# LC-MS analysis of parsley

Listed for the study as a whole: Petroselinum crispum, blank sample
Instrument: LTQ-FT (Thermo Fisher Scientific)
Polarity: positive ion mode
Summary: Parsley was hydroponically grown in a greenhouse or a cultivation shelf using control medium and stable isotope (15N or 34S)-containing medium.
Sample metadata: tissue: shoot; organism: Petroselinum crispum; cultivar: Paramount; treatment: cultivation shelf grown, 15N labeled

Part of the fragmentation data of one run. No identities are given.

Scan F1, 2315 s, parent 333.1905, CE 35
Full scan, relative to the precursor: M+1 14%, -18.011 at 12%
315.097 : 100
297.166 : 93
279.102 : 56
261.158 : 27
135.077 : 20
144.927 : 9
163.061 : 7
243.178 : 6
249.161 : 6
201.108 : 5
126.964 : 3
193.028 : 3
219.084 : 3
171.080 : 2
215.133 : 2
231.219 : 2
108.976 : 2
165.080 : 2
225.253 : 2
233.141 : 2

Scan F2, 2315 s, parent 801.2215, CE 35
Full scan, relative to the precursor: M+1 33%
301.066 : 100
286.090 : 10

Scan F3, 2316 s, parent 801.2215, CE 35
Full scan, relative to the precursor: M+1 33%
301.118 : 100
302.141 : 21
286.012 : 9

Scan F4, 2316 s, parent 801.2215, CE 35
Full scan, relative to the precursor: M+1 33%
301.153 : 100
302.148 : 68
286.109 : 9
303.122 : 8
287.173 : 6
258.122 : 2

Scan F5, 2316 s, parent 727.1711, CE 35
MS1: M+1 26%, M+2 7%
317.194 : 100
479.129 : 83
565.157 : 14
359.154 : 9
709.310 : 6
547.318 : 5
673.005 : 4
691.243 : 3
461.174 : 2

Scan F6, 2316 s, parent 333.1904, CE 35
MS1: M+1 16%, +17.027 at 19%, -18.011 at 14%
315.139 : 100
297.056 : 95
279.229 : 61
261.148 : 23
135.109 : 18
162.932 : 9
144.890 : 8
243.088 : 7
249.075 : 5
219.123 : 3
225.148 : 3
201.055 : 3
127.044 : 3
193.129 : 3
158.998 : 3
231.287 : 3
171.054 : 3
165.080 : 2
107.000 : 2
233.190 : 2
152.880 : 2
215.166 : 2

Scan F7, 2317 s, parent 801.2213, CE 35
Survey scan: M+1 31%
301.114 : 100
286.049 : 9
258.067 : 3

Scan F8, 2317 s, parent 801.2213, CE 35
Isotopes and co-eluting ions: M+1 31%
301.110 : 100
302.129 : 28
286.038 : 10
287.134 : 3

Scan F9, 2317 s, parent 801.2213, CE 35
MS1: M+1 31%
301.069 : 100
302.121 : 73
286.060 : 10
303.142 : 8
287.092 : 6
258.079 : 2

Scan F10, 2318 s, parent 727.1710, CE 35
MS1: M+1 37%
479.171 : 100
317.122 : 87
565.210 : 13
359.253 : 6
547.341 : 6
709.293 : 3
461.138 : 2
708.472 : 2

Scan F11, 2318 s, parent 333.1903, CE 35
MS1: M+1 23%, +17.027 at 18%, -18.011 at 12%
315.150 : 100
297.089 : 99
279.131 : 58
135.090 : 21
261.225 : 21
162.971 : 8
144.966 : 7
243.189 : 7
249.144 : 6
201.132 : 4
126.977 : 4
193.071 : 3
231.265 : 3
219.134 : 3
170.974 : 3
233.097 : 3
215.180 : 2
153.050 : 2
159.190 : 2
206.999 : 2
183.178 : 2

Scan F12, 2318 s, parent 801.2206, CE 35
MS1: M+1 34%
301.109 : 100
286.192 : 7
258.153 : 2

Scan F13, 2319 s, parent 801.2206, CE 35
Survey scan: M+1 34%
301.098 : 100
302.148 : 26
286.073 : 9
287.188 : 2

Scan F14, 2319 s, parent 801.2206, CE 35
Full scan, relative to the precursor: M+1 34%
301.169 : 100
302.135 : 65
286.118 : 9
303.116 : 7
287.121 : 6
258.080 : 3

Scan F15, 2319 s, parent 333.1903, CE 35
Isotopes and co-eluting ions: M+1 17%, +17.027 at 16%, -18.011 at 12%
315.104 : 100
297.084 : 94
279.081 : 57
135.111 : 20
261.186 : 19
162.898 : 9
144.917 : 8
243.064 : 7
249.070 : 6
126.995 : 4
201.108 : 4
219.164 : 3
231.168 : 3
171.070 : 3
215.185 : 2
233.126 : 2
193.161 : 2
152.869 : 2
106.996 : 2

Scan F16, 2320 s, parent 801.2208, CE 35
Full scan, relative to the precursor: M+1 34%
301.101 : 100
286.064 : 10

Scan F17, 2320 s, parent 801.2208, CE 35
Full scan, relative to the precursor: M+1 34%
301.115 : 100
302.121 : 18
286.090 : 9
258.048 : 2

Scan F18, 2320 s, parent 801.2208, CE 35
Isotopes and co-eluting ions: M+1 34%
301.151 : 100
302.144 : 68
286.098 : 10
303.198 : 7
287.159 : 5

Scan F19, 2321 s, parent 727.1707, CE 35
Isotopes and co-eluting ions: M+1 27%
479.170 : 100
317.121 : 99
565.175 : 10
547.280 : 6
709.397 : 4
682.372 : 3
302.133 : 3
690.309 : 2
708.473 : 2

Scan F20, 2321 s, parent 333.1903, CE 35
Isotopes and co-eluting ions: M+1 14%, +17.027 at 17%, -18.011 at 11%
315.083 : 100
297.155 : 95
279.107 : 56
261.102 : 23
135.110 : 18
162.815 : 8
144.962 : 7
243.176 : 6
249.137 : 6
231.050 : 3
219.160 : 3
193.167 : 3
159.078 : 3
127.013 : 3
201.097 : 3
214.969 : 3
233.095 : 2
187.116 : 2
225.203 : 2
152.958 : 2

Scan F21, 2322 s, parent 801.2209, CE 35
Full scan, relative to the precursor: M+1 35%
301.083 : 100
286.066 : 9

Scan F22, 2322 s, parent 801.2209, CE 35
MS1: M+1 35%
301.129 : 100
302.200 : 17
286.087 : 9

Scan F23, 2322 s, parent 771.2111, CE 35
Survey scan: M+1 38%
301.130 : 100
286.047 : 14
258.086 : 5
271.211 : 5
229.155 : 4
268.066 : 3
257.094 : 2

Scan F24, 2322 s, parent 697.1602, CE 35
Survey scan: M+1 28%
287.239 : 100
535.185 : 78
449.252 : 33
679.361 : 16
681.495 : 11
521.298 : 11
329.169 : 6
678.253 : 5
665.737 : 5
431.337 : 4
567.224 : 3
321.331 : 2
473.480 : 2
661.576 : 2

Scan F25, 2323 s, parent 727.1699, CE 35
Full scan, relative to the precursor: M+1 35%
317.091 : 100
479.096 : 97
565.070 : 14
547.258 : 8
359.151 : 8
708.926 : 3
461.465 : 3
586.627 : 2
558.493 : 2

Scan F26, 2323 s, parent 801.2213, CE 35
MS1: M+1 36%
301.131 : 100
286.070 : 8

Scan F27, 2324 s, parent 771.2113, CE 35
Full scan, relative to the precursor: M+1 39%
301.124 : 100
286.174 : 12
258.088 : 6
268.056 : 3
229.110 : 3
271.219 : 2
230.171 : 2
285.110 : 2

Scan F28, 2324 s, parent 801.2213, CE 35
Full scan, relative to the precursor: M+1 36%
301.135 : 100
302.120 : 21
286.080 : 8
258.171 : 2
287.166 : 2

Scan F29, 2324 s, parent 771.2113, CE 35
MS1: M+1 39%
301.118 : 100
286.087 : 20
302.134 : 18
258.092 : 8
229.054 : 4
230.116 : 4
268.038 : 3
257.068 : 3
271.154 : 2

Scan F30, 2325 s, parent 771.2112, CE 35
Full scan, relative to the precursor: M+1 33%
301.106 : 100
286.081 : 12
258.110 : 6
229.151 : 4
268.016 : 3
257.065 : 3
230.106 : 2

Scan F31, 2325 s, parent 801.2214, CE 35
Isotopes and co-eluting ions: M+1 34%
301.111 : 100
286.070 : 8

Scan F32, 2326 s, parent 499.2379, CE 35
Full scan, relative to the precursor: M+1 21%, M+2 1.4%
277.018 : 100
398.968 : 61
481.339 : 48
376.974 : 47
298.953 : 25
455.283 : 20
337.273 : 18
480.369 : 17
160.879 : 16
319.084 : 16
463.185 : 12
323.158 : 12
321.026 : 12
338.948 : 11
411.079 : 8
288.925 : 7
453.287 : 6
437.950 : 5
333.159 : 5
230.937 : 4
271.075 : 4
409.115 : 4
259.197 : 4
251.177 : 4
369.220 : 4
395.283 : 4
192.956 : 4
365.121 : 4
273.284 : 3
450.064 : 3
355.357 : 3
142.965 : 3
351.273 : 3
444.704 : 3
322.128 : 3
327.269 : 3

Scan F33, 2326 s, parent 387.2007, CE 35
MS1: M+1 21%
207.068 : 100
369.072 : 49
225.007 : 37
368.336 : 16
189.119 : 11
149.106 : 10
161.187 : 5
351.099 : 4
165.132 : 4
147.083 : 3
267.122 : 3
163.043 : 2
119.050 : 2
340.416 : 2
224.035 : 2

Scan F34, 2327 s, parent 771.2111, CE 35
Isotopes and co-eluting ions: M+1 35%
301.122 : 100
286.071 : 12
258.166 : 6
229.087 : 3
268.150 : 3
257.081 : 3

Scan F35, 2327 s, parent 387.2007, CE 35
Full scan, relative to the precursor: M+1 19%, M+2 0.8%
207.065 : 100
369.141 : 38
225.005 : 27
368.303 : 17
189.133 : 10
149.079 : 8
161.058 : 5
224.163 : 3
351.214 : 2
165.083 : 2

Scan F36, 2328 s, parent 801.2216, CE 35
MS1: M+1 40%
301.110 : 100
286.184 : 8

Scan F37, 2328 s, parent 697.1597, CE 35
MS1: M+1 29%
535.195 : 100
287.188 : 68
536.166 : 51
679.234 : 33
288.107 : 30
521.406 : 16
522.363 : 13
680.223 : 12
653.776 : 12
449.180 : 11
565.229 : 9
523.768 : 9
431.265 : 8
450.223 : 7
674.025 : 7
432.335 : 6
669.746 : 5
662.251 : 5
530.512 : 5
317.382 : 5
639.646 : 5
681.300 : 5
493.992 : 4
551.505 : 4
242.228 : 4
560.465 : 4
227.911 : 4
353.154 : 4
553.515 : 4
643.075 : 4
395.019 : 4
248.984 : 4
636.997 : 4
262.294 : 3
665.571 : 3
654.795 : 3

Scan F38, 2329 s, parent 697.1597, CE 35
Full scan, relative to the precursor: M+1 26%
535.093 : 100
287.120 : 89
679.409 : 14
678.360 : 11
449.003 : 11
431.247 : 7
535.709 : 6
565.147 : 6
329.214 : 4
635.356 : 3
303.230 : 2
353.038 : 2
333.289 : 2
664.320 : 2
317.023 : 2

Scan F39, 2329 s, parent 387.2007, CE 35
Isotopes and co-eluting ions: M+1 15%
207.087 : 100
368.994 : 45
225.040 : 26
189.169 : 10
149.103 : 9
161.159 : 5
224.281 : 5
368.010 : 3
135.083 : 3
162.956 : 2
367.212 : 2
147.019 : 2

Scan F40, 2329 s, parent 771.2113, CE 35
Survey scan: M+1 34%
301.097 : 100
286.078 : 12
258.165 : 6
229.022 : 4
268.026 : 3
257.098 : 3
